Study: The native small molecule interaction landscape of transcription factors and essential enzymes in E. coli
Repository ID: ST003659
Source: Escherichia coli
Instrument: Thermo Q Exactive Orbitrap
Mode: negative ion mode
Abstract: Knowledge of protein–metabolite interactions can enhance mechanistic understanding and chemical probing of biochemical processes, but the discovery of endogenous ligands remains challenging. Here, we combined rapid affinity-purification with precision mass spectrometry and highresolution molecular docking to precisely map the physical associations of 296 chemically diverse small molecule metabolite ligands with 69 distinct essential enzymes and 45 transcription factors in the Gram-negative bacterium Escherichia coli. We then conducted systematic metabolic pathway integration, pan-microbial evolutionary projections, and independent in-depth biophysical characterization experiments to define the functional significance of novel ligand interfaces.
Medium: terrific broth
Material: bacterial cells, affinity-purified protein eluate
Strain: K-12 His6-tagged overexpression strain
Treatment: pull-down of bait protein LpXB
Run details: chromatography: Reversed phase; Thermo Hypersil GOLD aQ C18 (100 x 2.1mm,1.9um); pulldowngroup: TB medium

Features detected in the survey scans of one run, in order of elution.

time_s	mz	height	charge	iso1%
9	194.832	1.1e4	-	-
11	239.165	1.2e4	-	-
13	180.066	1.0e4	-	-
14	142.899	1.6e4	-	-
14	313.165	1.3e4	-	-
14	168.102	1.2e4	-	-
14	144.029	1.1e4	-	-
14	236.173	1.0e4	-	-
16	135.080	1.2e4	-	-
18	277.144	1.1e4	-	-
18	181.122	1.1e4	-	-
18	193.050	1.0e4	-	-
19	164.034	1.3e4	-	-
19	231.175	1.1e4	-	-
20	197.986	1.2e4	-	-
20	107.049	1.1e4	-	-
20	200.136	1.1e4	-	-
20	283.228	1.1e4	-	-
20	311.295	1.1e4	-	-
20	172.974	9.0e3	-	-
22	131.045	1.0e4	-	-
24	123.027	1.3e4	-	-
25	201.131	1.1e4	-	-
25	402.006	1.0e4	-	-
27	214.859	1.1e4	-	-
27	255.087	1.1e4	-	-
27	405.286	1.0e4	-	-
27	352.857	9.3e3	-	-
28	424.779	1.5e4	-	-
28	193.107	1.1e4	-	-
28	112.003	1.0e4	-	-
29	171.977	1.3e4	-	-
29	242.212	1.2e4	-	-
29	214.152	1.2e4	-	-
29	230.947	1.1e4	-	-
31	134.972	1.2e4	-	-
31	336.815	1.1e4	-	-
31	267.196	1.0e4	-	-
31	208.934	9.4e3	-	-
32	179.107	1.6e4	-	-
32	236.173	1.2e4	-	-
32	297.959	1.1e4	-	-
32	130.094	9.4e3	-	-
33	186.121	1.4e4	-	-
33	148.039	1.0e4	-	-
33	132.922	9.6e3	-	-
34	163.024	1.2e4	-	-
34	145.013	1.0e4	-	-
36	311.223	1.3e4	-	-
36	151.987	1.1e4	-	-
36	218.895	9.6e3	-	-
37	144.991	1.4e4	-	-
37	134.023	1.4e4	-	-
37	270.252	9.1e3	-	-
37	348.867	8.8e3	-	-
38	216.853	8.9e4	-	-
38	119.049	1.3e4	-	-
38	144.029	1.1e4	-	-
40	216.032	1.3e4	-	-
41	147.044	1.2e4	-	-
42	239.165	1.3e4	-	-
42	277.144	1.2e4	-	-
43	361.862	8.9e3	-	-
43	201.131	8.5e3	-	-
45	241.976	6.8e4	-	-
45	124.990	2.1e4	-	-
45	160.909	1.4e4	-	-
46	116.024	1.4e4	-	-
46	205.086	1.2e4	-	-
46	161.023	1.2e4	-	-
46	492.808	1.2e4	-	-
46	362.890	1.2e4	-	-
46	269.103	1.1e4	-	-
46	129.029	9.9e3	-	-
47	506.831	1.1e4	-	-
47	172.974	1.1e4	-	-
49	390.831	1.4e4	-	-
49	267.160	1.2e4	-	-
49	131.045	9.6e3	-	-
49	235.118	9.4e3	-	-
50	145.040	1.1e4	-	-
54	135.065	1.0e5	-	-
54	313.150	8.2e4	-	-
55	187.024	1.4e5	-	-
55	313.069	1.3e5	-	-
55	231.050	1.3e5	-	-
55	309.119	1.2e5	-	-
55	221.066	1.2e5	-	-
55	297.119	1.2e5	-	-
55	175.024	1.2e5	-	-
55	214.999	1.2e5	-	-
55	311.135	1.2e5	-	-
55	207.050	1.1e5	-	-
55	114.018	1.1e5	-	-
55	323.135	9.8e4	-	-
55	105.018	9.2e4	-	-
55	233.066	9.2e4	-	-
55	191.019	8.7e4	-	-
55	325.150	7.1e4	-	-
56	219.087	1.3e5	-	-
